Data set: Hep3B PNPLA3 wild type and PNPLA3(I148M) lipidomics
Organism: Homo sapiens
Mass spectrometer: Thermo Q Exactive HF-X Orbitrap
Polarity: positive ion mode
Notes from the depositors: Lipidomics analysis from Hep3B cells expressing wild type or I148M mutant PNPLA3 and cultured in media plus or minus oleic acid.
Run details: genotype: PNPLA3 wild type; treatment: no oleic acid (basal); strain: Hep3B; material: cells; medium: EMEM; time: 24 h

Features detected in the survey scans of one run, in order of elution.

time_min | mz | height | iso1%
13.68 | 816.6285 | 8.2e5 | -
13.68 | 1502.1152 | 8.2e5 | -
13.68 | 1149.7978 | 7.6e5 | 47
13.68 | 1427.1016 | 7.6e5 | 86
13.68 | 776.8576 | 5.6e5 | -
13.68 | 1506.1434 | 5.0e5 | 119
13.68 | 838.6798 | 4.9e5 | -
13.68 | 701.6543 | 4.9e5 | -
13.70 | 792.5509 | 4.5e6 | 55
13.70 | 591.5343 | 2.5e6 | 44
13.70 | 1132.7721 | 2.1e6 | 80
13.70 | 1544.1627 | 1.7e6 | 95
13.70 | 850.5715 | 1.0e6 | 85
13.70 | 1582.1782 | 1.0e6 | -
13.70 | 884.6126 | 5.3e5 | -
13.72 | 745.5931 | 5.7e6 | -
13.72 | 860.6137 | 2.3e6 | 53
13.72 | 851.6342 | 1.5e6 | -
13.72 | 1608.1897 | 5.0e5 | -
13.73 | 822.5968 | 5.5e6 | 58
13.73 | 728.5587 | 2.5e6 | 54
13.73 | 858.5978 | 9.7e5 | -
13.73 | 755.5396 | 7.9e5 | -
13.73 | 818.6401 | 7.4e5 | 75
13.73 | 812.5271 | 6.6e5 | -
13.73 | 818.5674 | 5.7e5 | -
13.73 | 1586.2091 | 5.0e5 | -
13.75 | 686.5728 | 2.5e6 | 58
13.75 | 665.5983 | 1.7e6 | -
13.75 | 766.5716 | 9.4e5 | 33
13.75 | 1402.0922 | 7.1e5 | -
13.75 | 669.5455 | 6.3e5 | -
13.75 | 844.6546 | 5.8e5 | -
13.76 | 850.6316 | 2.5e6 | -
13.76 | 691.5268 | 1.9e6 | 51
13.76 | 707.4984 | 9.1e5 | -
13.76 | 812.6849 | 6.2e5 | -
13.76 | 645.5815 | 4.9e5 | -
13.77 | 856.6528 | 6.8e5 | -
13.77 | 774.7078 | 5.1e5 | -
